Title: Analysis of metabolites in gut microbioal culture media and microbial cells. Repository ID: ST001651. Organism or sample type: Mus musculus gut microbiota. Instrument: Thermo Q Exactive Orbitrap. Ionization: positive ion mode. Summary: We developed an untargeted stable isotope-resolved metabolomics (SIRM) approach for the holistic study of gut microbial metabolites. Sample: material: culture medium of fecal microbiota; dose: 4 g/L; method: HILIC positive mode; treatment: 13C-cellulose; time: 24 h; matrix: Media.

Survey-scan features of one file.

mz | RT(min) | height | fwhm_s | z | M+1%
268.1035 | 4.22 | 3.9e6 | 10 | 1 | 20
215.1023 | 4.22 | 2.2e6 | 41 | - | -
213.0867 | 4.22 | 2.0e6 | 23 | - | -
586.2857 | 4.22 | 1.2e6 | 21 | - | -
257.1126 | 4.22 | 1.2e6 | 13 | - | -
117.0499 | 4.22 | 6.6e5 | 9 | - | -
273.1201 | 4.22 | 6.0e5 | 10 | - | -
198.0871 | 4.22 | 5.7e5 | 10 | - | -
119.0817 | 4.22 | 5.7e5 | 7 | - | -
198.0524 | 4.22 | 4.6e5 | 14 | - | -
117.0562 | 4.24 | 3.1e6 | 9 | - | -
185.1282 | 4.24 | 2.0e6 | 13 | - | -
236.1025 | 4.24 | 1.3e6 | 16 | - | -
266.0588 | 4.24 | 6.3e5 | 13 | - | -
245.1602 | 4.24 | 5.4e5 | 10 | - | -
301.1387 | 4.24 | 5.1e5 | 26 | - | -
81.0453 | 4.27 | 3.6e6 | 10 | - | -
230.1447 | 4.27 | 2.4e6 | 13 | - | -
135.0302 | 4.27 | 1.6e6 | 19 | - | -
85.0402 | 4.27 | 8.2e5 | 9 | - | -
89.1078 | 4.29 | 4.1e6 | 19 | - | -
331.1969 | 4.29 | 2.1e6 | 10 | 1 | 14
207.0873 | 4.29 | 9.7e5 | 14 | - | -
88.0220 | 4.29 | 7.4e5 | 20 | - | -
220.1176 | 4.31 | 5.1e6 | 19 | 1 | 12
253.1290 | 4.31 | 1.5e6 | 17 | - | -
604.2961 | 4.31 | 1.4e6 | 17 | 1 | 38
196.0459 | 4.31 | 1.1e6 | 16 | - | -
402.1683 | 4.31 | 9.7e5 | 26 | - | -
101.0713 | 4.31 | 8.8e5 | 11 | - | -
188.0914 | 4.31 | 7.4e5 | 70 | - | -
233.1028 | 4.31 | 5.6e5 | 20 | - | -
289.1749 | 4.31 | 5.1e5 | 27 | - | -
151.0613 | 4.34 | 3.5e6 | 9 | 1 | 9
293.0881 | 4.34 | 6.6e5 | 14 | - | -
514.2858 | 4.34 | 6.2e5 | 27 | - | -
445.1740 | 4.34 | 5.9e5 | 23 | - | -
181.0717 | 4.36 | 1.4e6 | 11 | - | -
148.0966 | 4.36 | 1.0e6 | 14 | - | -
131.0703 | 4.36 | 7.2e5 | 13 | - | -
382.1964 | 4.36 | 4.5e5 | 9 | - | -
292.1285 | 4.39 | 4.4e6 | 16 | 1 | 13
178.0982 | 4.39 | 1.0e6 | 19 | - | -
242.1018 | 4.39 | 7.4e5 | 21 | - | -
204.0435 | 4.39 | 6.0e5 | 13 | - | -
305.1238 | 4.39 | 5.8e5 | 17 | - | -
343.1968 | 4.41 | 2.4e6 | 33 | 1 | 21
593.3318 | 4.41 | 1.5e6 | 14 | 1 | 43
388.0365 | 4.41 | 8.6e5 | 9 | - | -
214.1068 | 4.41 | 6.6e5 | 16 | - | -
137.0706 | 4.41 | 5.8e5 | 16 | - | -
90.0554 | 4.43 | 3.7e6 | 10 | - | -
158.0923 | 4.43 | 2.3e6 | 11 | - | -
593.2668 | 4.43 | 2.1e6 | 10 | 1 | 25
272.1234 | 4.43 | 1.7e6 | 13 | - | -
578.2805 | 4.43 | 1.5e6 | 30 | 1 | 38
214.0604 | 4.43 | 1.5e6 | 7 | - | -
591.3161 | 4.43 | 1.1e6 | 13 | 1 | 36
352.1604 | 4.43 | 1.1e6 | 9 | - | -
439.2175 | 4.43 | 9.5e5 | 10 | - | -
314.0797 | 4.43 | 9.0e5 | 21 | - | -
289.1213 | 4.43 | 8.8e5 | 11 | - | -
258.1442 | 4.43 | 8.6e5 | 9 | - | -
279.0462 | 4.43 | 8.2e5 | 29 | - | -
275.1018 | 4.43 | 7.6e5 | 13 | - | -
702.3650 | 4.43 | 6.2e5 | 14 | 1 | 40
227.0850 | 4.43 | 5.9e5 | 10 | - | -
175.0864 | 4.43 | 5.8e5 | 7 | - | -
150.0548 | 4.43 | 5.3e5 | 9 | - | -
407.1772 | 4.43 | 5.1e5 | 20 | - | -
269.1238 | 4.43 | 4.9e5 | 24 | - | -
409.1832 | 4.43 | 4.6e5 | 13 | - | -
300.1184 | 4.46 | 4.3e6 | 10 | 1 | 11
176.0915 | 4.46 | 4.3e6 | 17 | 1 | 12
245.0951 | 4.46 | 4.0e6 | 9 | 1 | 16
571.2708 | 4.46 | 3.8e6 | 11 | 1 | 29
183.0914 | 4.46 | 3.6e6 | 11 | 1 | 9
86.0606 | 4.46 | 3.5e6 | 9 | - | -
132.0657 | 4.46 | 3.3e6 | 13 | - | -
185.1071 | 4.46 | 2.8e6 | 13 | - | -
245.9741 | 4.46 | 2.8e6 | 14 | - | -
244.0746 | 4.46 | 2.8e6 | 9 | - | -
205.1180 | 4.46 | 2.1e6 | 21 | - | -
230.0478 | 4.46 | 2.0e6 | 9 | - | -
204.1228 | 4.46 | 2.0e6 | 33 | - | -
114.0552 | 4.46 | 1.8e6 | 11 | - | -
260.0694 | 4.46 | 1.6e6 | 9 | - | -
151.1228 | 4.46 | 1.5e6 | 39 | - | -
227.1134 | 4.46 | 1.5e6 | 34 | - | -
173.0919 | 4.46 | 1.4e6 | 17 | - | -
206.0558 | 4.46 | 1.4e6 | 9 | - | -
360.2119 | 4.46 | 1.3e6 | 10 | - | -
281.1237 | 4.46 | 1.2e6 | 10 | - | -
168.0653 | 4.46 | 1.2e6 | 11 | - | -
200.0916 | 4.46 | 1.2e6 | 11 | - | -
507.2553 | 4.46 | 1.2e6 | 14 | 1 | 35
234.1331 | 4.46 | 1.1e6 | 10 | - | -
243.0431 | 4.46 | 1.1e6 | 9 | - | -
270.1078 | 4.46 | 1.0e6 | 26 | - | -
217.0716 | 4.46 | 9.9e5 | 10 | - | -
259.1106 | 4.46 | 8.6e5 | 9 | - | -
113.0599 | 4.46 | 8.3e5 | 14 | - | -
218.0842 | 4.46 | 8.2e5 | 10 | - | -
215.0483 | 4.46 | 7.8e5 | 10 | - | -
342.0490 | 4.46 | 7.5e5 | 9 | - | -
230.0941 | 4.46 | 7.2e5 | 13 | - | -
247.9698 | 4.46 | 7.2e5 | 13 | - | -
189.0867 | 4.46 | 6.8e5 | 11 | - | -
162.0217 | 4.46 | 6.8e5 | 16 | - | -
196.0095 | 4.46 | 6.3e5 | 9 | - | -
271.0852 | 4.46 | 6.2e5 | 10 | - | -
162.0548 | 4.46 | 6.1e5 | 9 | - | -
388.1525 | 4.46 | 6.0e5 | 21 | - | -
227.0482 | 4.46 | 5.7e5 | 9 | - | -
192.0764 | 4.46 | 5.6e5 | 11 | - | -
154.0497 | 4.46 | 5.6e5 | 13 | - | -
303.1002 | 4.46 | 5.5e5 | 7 | - | -
561.2028 | 4.46 | 5.2e5 | 10 | - | -
297.1440 | 4.46 | 5.1e5 | 13 | - | -
132.0444 | 4.46 | 5.0e5 | 6 | - | -
256.1287 | 4.46 | 4.7e5 | 36 | - | -
267.0461 | 4.46 | 4.7e5 | 10 | - | -
158.1174 | 4.46 | 4.6e5 | 53 | - | -
237.0863 | 4.46 | 4.5e5 | 16 | - | -
275.1596 | 4.46 | 4.4e5 | 20 | - | -
302.1492 | 4.48 | 4.8e6 | 14 | 1 | 17
158.0962 | 4.48 | 2.9e6 | 13 | - | -
212.0485 | 4.48 | 2.3e6 | 13 | - | -
174.0759 | 4.48 | 2.1e6 | 16 | - | -
197.0918 | 4.48 | 2.0e6 | 27 | - | -
125.0710 | 4.48 | 1.9e6 | 17 | - | -
137.0588 | 4.48 | 1.8e6 | 11 | - | -
70.0658 | 4.48 | 1.7e6 | 7 | - | -
176.0704 | 4.48 | 1.6e6 | 7 | - | -
225.1230 | 4.48 | 1.4e6 | 19 | - | -
208.0636 | 4.48 | 1.2e6 | 11 | - | -
130.0651 | 4.48 | 1.2e6 | 11 | - | -
305.1700 | 4.48 | 1.1e6 | 11 | - | -
132.0114 | 4.48 | 1.1e6 | 13 | - | -
119.0353 | 4.48 | 8.9e5 | 11 | - | -
290.1702 | 4.48 | 8.5e5 | 14 | - | -
189.0690 | 4.48 | 8.4e5 | 10 | - | -
224.1314 | 4.48 | 7.6e5 | 6 | - | -
164.0374 | 4.48 | 6.8e5 | 13 | - | -
110.0603 | 4.48 | 6.1e5 | 13 | - | -
406.1810 | 4.48 | 5.8e5 | 23 | - | -
175.0534 | 4.48 | 5.7e5 | 31 | - | -
206.1020 | 4.48 | 5.6e5 | 19 | - | -
242.0953 | 4.48 | 5.1e5 | 16 | - | -
120.0656 | 4.48 | 5.0e5 | 21 | - | -
188.0703 | 4.48 | 4.9e5 | 14 | - | -
140.0750 | 4.50 | 4.3e6 | 13 | - | -
162.0759 | 4.50 | 7.6e5 | 20 | - | -
142.0497 | 4.50 | 5.5e5 | 11 | - | -
100.1124 | 4.50 | 4.9e5 | 19 | - | -
210.0702 | 4.50 | 4.7e5 | 16 | - | -
236.0581 | 4.50 | 4.4e5 | 21 | - | -
282.1554 | 4.53 | 5.7e5 | 19 | - | -
248.1135 | 4.53 | 5.6e5 | 17 | - | -
228.0974 | 4.53 | 5.1e5 | 13 | - | -
293.1125 | 4.53 | 4.8e5 | 24 | - | -
123.0554 | 4.55 | 5.1e6 | 33 | - | -
116.0901 | 4.55 | 3.7e6 | 7 | - | -
203.0481 | 4.55 | 2.1e6 | 21 | - | -
161.0918 | 4.55 | 1.6e6 | 29 | - | -
201.0867 | 4.55 | 1.5e6 | 17 | - | -
78.9677 | 4.55 | 8.7e5 | 19 | - | -
247.0917 | 4.55 | 6.1e5 | 14 | - | -
168.0145 | 4.58 | 4.7e6 | 21 | - | -
212.1025 | 4.58 | 4.0e6 | 41 | - | -
146.1174 | 4.58 | 3.1e6 | 14 | - | -
150.9880 | 4.58 | 2.5e6 | 20 | - | -
353.1335 | 4.58 | 1.1e6 | 19 | - | -
86.0940 | 4.58 | 5.9e5 | 7 | - | -
170.0103 | 4.58 | 5.0e5 | 13 | - | -
259.9897 | 4.58 | 4.9e5 | 26 | - | -
212.0736 | 4.60 | 2.8e6 | 11 | 1 | 13
117.0660 | 4.60 | 1.5e6 | 11 | - | -
201.1230 | 4.60 | 1.1e6 | 46 | - | -
255.0792 | 4.60 | 9.3e5 | 13 | - | -
292.1859 | 4.60 | 7.6e5 | 24 | - | -
118.0532 | 4.60 | 7.0e5 | 11 | - | -
227.1247 | 4.60 | 5.2e5 | 6 | - | -
86.0995 | 4.60 | 4.9e5 | 24 | - | -
120.0115 | 4.60 | 4.4e5 | 17 | - | -
100.0396 | 4.62 | 4.0e6 | 10 | - | -
132.0966 | 4.62 | 1.9e6 | 40 | - | -
224.1025 | 4.62 | 7.1e5 | 20 | - | -
229.1542 | 4.62 | 5.8e5 | 21 | - | -
223.1437 | 4.62 | 4.4e5 | 13 | - | -
74.0971 | 4.65 | 2.5e6 | 44 | - | -
196.0827 | 4.65 | 5.9e5 | 11 | - | -
137.0456 | 4.65 | 5.9e5 | 11 | - | -
213.1059 | 4.65 | 5.7e5 | 24 | - | -
215.0926 | 4.67 | 2.2e6 | 17 | - | -
285.0321 | 4.67 | 7.5e5 | 31 | - | -
149.1015 | 4.67 | 6.3e5 | 11 | - | -
208.0826 | 4.67 | 4.9e5 | 11 | - | -
143.0813 | 4.70 | 4.0e6 | 19 | 1 | 9
160.0966 | 4.70 | 9.6e5 | 17 | - | -
